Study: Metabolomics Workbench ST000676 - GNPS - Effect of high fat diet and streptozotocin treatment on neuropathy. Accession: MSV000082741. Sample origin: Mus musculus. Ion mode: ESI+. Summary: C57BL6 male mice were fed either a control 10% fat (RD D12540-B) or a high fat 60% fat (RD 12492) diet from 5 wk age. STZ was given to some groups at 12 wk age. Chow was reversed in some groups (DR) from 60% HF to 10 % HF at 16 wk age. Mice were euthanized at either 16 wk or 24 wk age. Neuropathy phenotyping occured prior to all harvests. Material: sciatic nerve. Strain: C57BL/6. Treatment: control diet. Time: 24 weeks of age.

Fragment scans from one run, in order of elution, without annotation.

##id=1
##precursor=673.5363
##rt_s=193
m/z,Height
329.2428,999
673.5358,725
367.2805,189
389.2630,59
END

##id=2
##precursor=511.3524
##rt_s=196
m/z,Height
511.3513,999
370.3407,128
59.0620,105
369.3373,30
493.3325,28
184.0725,16
509.7425,12
476.2204,12
494.2295,11
104.1070,10
325.2352,9
451.2878,8
451.3238,8
391.2838,8
368.2747,8
185.0699,7
476.2567,6
415.2495,6
415.2697,6
71.0913,6
494.2505,5
END

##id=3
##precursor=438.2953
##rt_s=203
m/z,Height
421.2712,999
169.0248,669
438.2999,338
112.9986,119
378.1295,65
155.1157,55
397.2959,51
393.2898,45
END

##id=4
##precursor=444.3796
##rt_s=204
m/z,Height
444.3789,999
59.0617,275
324.2266,102
427.3786,49
384.2612,38
323.2230,31
185.1155,25
311.2949,19
409.3611,18
399.2541,17
395.3269,16
395.3535,15
409.3233,14
335.2986,13
310.2094,13
88.1127,12
END

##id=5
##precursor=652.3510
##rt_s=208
m/z,Height
652.3519,999
88.1124,135
262.1180,50
635.3906,6
594.3815,6
END

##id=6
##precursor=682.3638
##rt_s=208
m/z,Height
682.3702,999
637.3503,109
665.3481,95
637.3218,71
531.2787,39
531.2619,32
237.1637,25
133.0888,21
279.1171,20
133.0613,18
353.1882,18
264.2657,14
665.3812,14
429.1934,14
608.2792,14
541.3274,13
531.2973,13
307.1187,12
119.0831,11
411.1942,11
609.2682,11
59.0619,10
END

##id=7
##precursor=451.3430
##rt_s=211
m/z,Height
451.3470,999
59.0629,249
60.0611,69
392.2791,68
173.0782,45
60.0815,36
391.2260,34
149.0276,31
301.1378,22
410.2854,17
410.3111,17
391.2650,17
150.0256,10
END

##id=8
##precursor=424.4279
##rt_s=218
m/z,Height
424.4264,999
381.3828,241
323.2242,125
239.1477,92
338.3411,86
70.0661,78
336.3260,65
407.3335,47
367.3611,28
133.0865,23
407.3549,23
383.2821,18
383.2413,17
88.1104,14
392.3471,11
367.3830,11
367.3748,10
407.3912,10
END

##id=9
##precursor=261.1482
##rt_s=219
m/z,Height
98.9749,999
159.0334,461
158.9957,451
141.0046,359
160.0368,330
160.0033,313
99.9744,299
201.0578,234
140.0011,195
114.9240,89
99.9827,69
244.1467,43
END

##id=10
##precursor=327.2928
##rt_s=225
m/z,Height
98.9849,999
250.9980,704
174.9874,611
309.2758,474
215.0242,351
251.0470,336
152.0602,299
153.0670,277
228.0931,229
233.0385,193
285.1598,186
310.2280,184
309.2336,145
286.1660,140
88.1105,103
187.0307,102
229.0901,100
168.0538,93
128.9524,86
309.3301,58
55.0595,55
267.1718,54
END

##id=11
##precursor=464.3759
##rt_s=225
m/z,Height
464.3821,999
447.2882,317
423.3223,151
74.0964,136
184.0718,29
181.0251,27
447.1202,23
124.9997,21
END

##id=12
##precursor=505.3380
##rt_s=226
m/z,Height
505.3418,999
59.0612,152
496.8688,49
488.2878,29
392.2898,28
496.8863,25
488.3613,24
470.3535,22
221.1373,22
115.1239,22
149.0222,20
133.0656,17
338.2166,14
115.0888,13
187.1492,13
431.3235,12
408.8882,12
392.3151,12
89.0615,12
385.3545,12
341.3438,11
177.1206,10
END

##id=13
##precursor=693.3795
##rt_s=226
m/z,Height
693.3810,999
414.2700,112
415.2749,110
578.5231,94
413.2625,51
301.1395,41
59.0613,36
302.1414,36
303.1488,18
633.3036,7
676.5253,6
END

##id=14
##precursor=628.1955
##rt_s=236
m/z,Height
371.1012,999
628.1949,845
355.0699,758
445.1213,251
223.0621,207
281.0499,155
341.0179,153
266.9987,138
429.0908,138
297.0819,76
593.1625,74
611.1719,66
207.0310,49
END

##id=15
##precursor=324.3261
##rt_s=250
m/z,Height
324.3260,999
149.0224,440
279.1591,386
205.0841,189
END

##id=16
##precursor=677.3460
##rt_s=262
m/z,Height
677.3416,999
617.1738,99
619.3931,75
59.0620,40
603.4199,38
398.2877,31
413.2678,27
579.5149,18
617.3177,18
399.2545,14
579.5375,14
101.1040,13
399.2192,12
399.2897,12
659.4871,11
646.8118,11
557.1662,10
394.2523,9
333.0926,8
675.1776,8
287.1757,7
616.2626,7
END

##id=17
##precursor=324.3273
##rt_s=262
m/z,Height
324.3268,999
149.0221,366
279.1588,264
205.0872,127
279.0992,27
307.1843,21
END

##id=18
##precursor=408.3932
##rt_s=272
m/z,Height
149.0224,999
391.2824,904
167.0323,171
279.1585,148
408.3914,125
261.1490,45
113.1331,41
END

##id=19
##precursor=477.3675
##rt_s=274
m/z,Height
417.1581,999
335.1757,421
361.0963,267
279.1125,211
271.2039,128
305.0331,123
223.0501,114
477.3672,113
215.1419,71
END

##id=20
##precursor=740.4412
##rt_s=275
m/z,Height
740.4403,999
653.3320,98
625.5192,86
350.3446,76
88.1119,71
266.9748,37
427.2563,29
723.5124,28
681.4777,19
119.0266,18
667.3461,17
118.1201,16
339.2814,13
599.4932,12
680.3360,10
680.4280,10
413.2672,10
638.1423,10
637.1719,10
616.7458,10
638.1649,9
723.3365,8
END

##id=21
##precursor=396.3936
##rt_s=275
m/z,Height
59.0617,999
396.3933,886
338.3430,125
351.3476,72
88.1113,41
END

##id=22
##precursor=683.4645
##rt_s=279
m/z,Height
623.3177,999
683.4620,802
622.3126,179
567.2545,136
511.1919,118
510.1886,88
566.2529,59
59.0617,44
END

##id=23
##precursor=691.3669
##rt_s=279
m/z,Height
413.2638,999
691.3667,480
301.1406,273
71.0611,68
576.5068,46
END

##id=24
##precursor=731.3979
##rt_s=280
m/z,Height
731.3936,999
111.0913,394
184.0710,65
590.4902,29
590.5604,29
714.4884,27
340.2858,22
339.2962,22
621.3424,21
643.3072,17
END

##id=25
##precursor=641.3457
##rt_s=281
m/z,Height
624.3209,999
641.3466,239
568.2563,143
512.1942,130
511.1922,88
623.3176,84
567.2508,52
END

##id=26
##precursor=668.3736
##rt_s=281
m/z,Height
668.3765,999
623.3195,568
627.3146,212
622.3165,80
511.1889,40
510.1861,30
567.2643,27
END

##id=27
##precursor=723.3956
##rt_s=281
m/z,Height
622.3150,999
102.1272,370
621.3077,282
103.1304,72
510.1837,46
566.2497,46
END

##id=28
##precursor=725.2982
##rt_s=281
m/z,Height
643.2942,999
725.2884,759
684.2388,152
END

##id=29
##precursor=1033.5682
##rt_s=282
m/z,Height
1033.5710,999
643.2941,656
413.2673,364
END

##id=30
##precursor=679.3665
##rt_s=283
m/z,Height
679.3620,999
59.0626,256
621.3094,101
677.1973,37
509.1841,20
565.2471,17
END

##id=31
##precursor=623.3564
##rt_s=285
m/z,Height
511.1917,999
567.2548,914
510.1893,550
566.2523,260
455.1305,253
454.1270,200
336.1808,160
223.0516,141
280.1173,139
337.1830,130
279.1124,108
224.0545,104
509.1842,96
272.2085,94
335.1770,92
271.2049,73
281.1199,71
621.3307,59
273.2134,56
453.1220,56
434.1599,49
225.0570,44
END

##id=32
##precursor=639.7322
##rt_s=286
m/z,Height
622.3130,999
566.2505,424
510.1879,364
509.1848,210
454.1261,131
336.1802,105
565.2481,105
453.1221,92
335.1769,85
279.1137,78
223.0508,73
272.2085,67
280.1172,67
621.3112,61
271.2050,54
623.3384,46
224.0538,44
END

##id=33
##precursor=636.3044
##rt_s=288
m/z,Height
619.2944,999
621.3113,170
337.1579,113
589.2741,47
565.2405,45
END

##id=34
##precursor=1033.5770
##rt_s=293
m/z,Height
1033.5739,999
643.2931,586
413.2667,383
END

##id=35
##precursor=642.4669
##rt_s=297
m/z,Height
625.4097,999
105.0696,106
505.3522,72
385.2954,63
END

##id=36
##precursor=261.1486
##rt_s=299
m/z,Height
98.9753,999
158.9950,425
160.0341,278
139.9974,278
99.9762,250
159.0313,246
201.0634,213
159.9967,202
220.0720,156
140.0069,133
141.0070,119
201.0893,106
201.0270,99
244.1604,94
220.0546,89
226.1811,68
200.9993,64
141.0356,53
243.1778,47
219.0576,44
END

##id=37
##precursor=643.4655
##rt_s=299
m/z,Height
626.4132,999
105.0697,80
506.3595,51
END

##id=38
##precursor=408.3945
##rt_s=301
m/z,Height
149.0228,999
391.2838,656
408.3925,253
167.0328,144
279.1585,112
END

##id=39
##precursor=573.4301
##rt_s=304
m/z,Height
443.3667,999
555.4086,357
366.3403,341
295.2946,175
149.0759,83
555.4337,80
515.3296,77
123.1163,75
366.3192,65
END

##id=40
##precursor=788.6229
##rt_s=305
m/z,Height
788.6199,999
603.5336,173
708.5804,109
184.0720,94
599.4996,57
770.6290,20
728.4135,16
608.5667,15
590.5678,13
262.2542,12
728.4525,10
END

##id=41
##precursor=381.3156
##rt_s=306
m/z,Height
245.2249,999
102.1272,401
103.1303,188
173.0961,90
133.0984,71
103.0885,49
END

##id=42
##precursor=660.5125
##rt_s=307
m/z,Height
184.0721,999
660.5135,901
END

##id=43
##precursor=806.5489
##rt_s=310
m/z,Height
806.5568,999
708.5797,394
546.5258,117
726.5922,111
262.2513,82
726.5218,76
184.0691,54
415.2731,40
528.5196,31
603.5381,30
414.2727,28
207.9960,24
621.4882,23
528.5012,23
788.5676,22
726.5503,18
END

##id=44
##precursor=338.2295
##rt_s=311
m/z,Height
59.0618,999
303.3021,177
60.0661,150
60.0821,137
321.3201,120
256.2697,53
149.0333,47
END

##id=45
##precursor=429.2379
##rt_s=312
m/z,Height
429.2379,999
384.3843,365
383.3372,149
411.3881,62
367.3644,40
62.0602,21
394.2664,17
385.6985,17
59.0641,15
END

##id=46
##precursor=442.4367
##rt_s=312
m/z,Height
442.4352,999
59.0624,480
425.3997,76
425.3652,31
425.4189,20
424.3901,20
393.3728,20
END

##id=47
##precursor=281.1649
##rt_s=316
m/z,Height
151.0269,999
150.0256,736
149.0221,574
281.1634,237
207.0903,202
206.0888,84
122.0322,50
123.0338,44
205.0841,40
END

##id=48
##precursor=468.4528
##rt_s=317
m/z,Height
468.4518,999
59.0623,291
283.1778,155
451.4531,141
451.4040,120
433.3916,82
433.4271,51
89.0633,42
415.4263,40
386.3021,39
450.4111,31
409.0716,30
283.1591,29
133.0858,28
177.1097,26
433.0628,20
451.3708,16
END

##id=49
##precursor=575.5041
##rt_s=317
m/z,Height
575.5020,999
280.1632,317
279.1584,280
149.0225,171
205.0844,112
206.0884,106
150.0240,46
296.1806,41
205.1020,27
121.1034,26
557.4442,21
557.4808,21
280.1833,13
END

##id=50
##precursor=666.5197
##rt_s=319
m/z,Height
608.4655,999
666.5145,201
621.3295,150
184.0717,46
590.4565,45
END

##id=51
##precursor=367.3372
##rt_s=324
m/z,Height
88.1115,999
367.3358,938
89.1150,328
109.1001,52
322.3057,43
175.1470,41
END

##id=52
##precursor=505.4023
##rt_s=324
m/z,Height
505.4030,999
59.0623,234
END

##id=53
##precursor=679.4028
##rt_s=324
m/z,Height
184.0725,999
185.0760,186
59.0619,69
621.3431,54
END

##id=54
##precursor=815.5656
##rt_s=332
m/z,Height
815.5707,999
219.1734,173
184.0736,97
233.1894,68
797.6378,56
798.5490,55
626.5406,40
797.6763,34
632.5240,29
630.5474,28
602.5229,26
599.5031,21
362.1632,15
728.4930,13
699.5675,12
264.2692,12
757.5494,12
812.9627,11
742.4969,11
635.5654,10
756.4976,10
265.2721,9
END

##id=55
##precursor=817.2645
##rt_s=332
m/z,Height
817.2652,999
219.1747,225
800.5383,135
179.1044,110
59.0623,72
184.0697,64
758.4285,61
470.2218,56
800.4874,50
799.6650,45
536.3527,41
757.4692,37
632.3416,35
582.3560,34
744.4511,32
636.5665,31
688.4058,31
655.6115,28
318.1873,22
674.5198,21
235.1651,19
220.1743,18
END

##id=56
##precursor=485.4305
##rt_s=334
m/z,Height
485.4295,999
59.0618,237
468.4093,128
256.2651,35
450.4279,31
467.2770,24
467.4479,24
425.3487,15
467.3375,12
END

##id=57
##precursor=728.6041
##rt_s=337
m/z,Height
184.0719,999
710.5939,788
219.1726,345
548.5424,296
599.5042,189
264.2678,188
669.4373,84
530.5289,83
566.5557,49
339.2894,43
545.4487,42
END

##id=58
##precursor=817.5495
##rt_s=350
m/z,Height
817.5470,999
184.0715,710
219.1726,665
799.6536,558
628.5402,329
688.4026,288
470.2344,231
730.5436,225
759.5639,212
632.3376,179
526.2963,177
800.5325,133
637.5944,119
364.1845,114
582.3551,110
619.5757,98
601.5768,88
235.1667,86
576.2752,74
554.3564,70
744.4767,64
772.5330,63
END

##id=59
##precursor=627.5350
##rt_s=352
m/z,Height
627.5350,999
497.4149,190
341.3053,181
609.4671,92
420.3835,26
203.1791,15
395.3174,13
625.5464,12
269.2268,9
267.2679,8
END

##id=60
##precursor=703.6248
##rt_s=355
m/z,Height
184.0724,999
685.5657,267
701.3347,126
124.9993,106
184.8563,94
184.9633,66
185.1679,63
185.0654,63
86.0970,44
END

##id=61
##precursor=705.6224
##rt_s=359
m/z,Height
184.0718,999
185.0745,619
186.0762,373
687.5717,148
703.3329,78
124.9986,64
END

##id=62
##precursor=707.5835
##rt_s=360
m/z,Height
184.0722,999
185.0752,282
186.0765,67
705.2863,47
END

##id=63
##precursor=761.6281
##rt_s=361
m/z,Height
184.0723,999
703.5741,953
576.5056,518
620.5336,202
185.0752,126
604.5397,126
575.5052,60
END
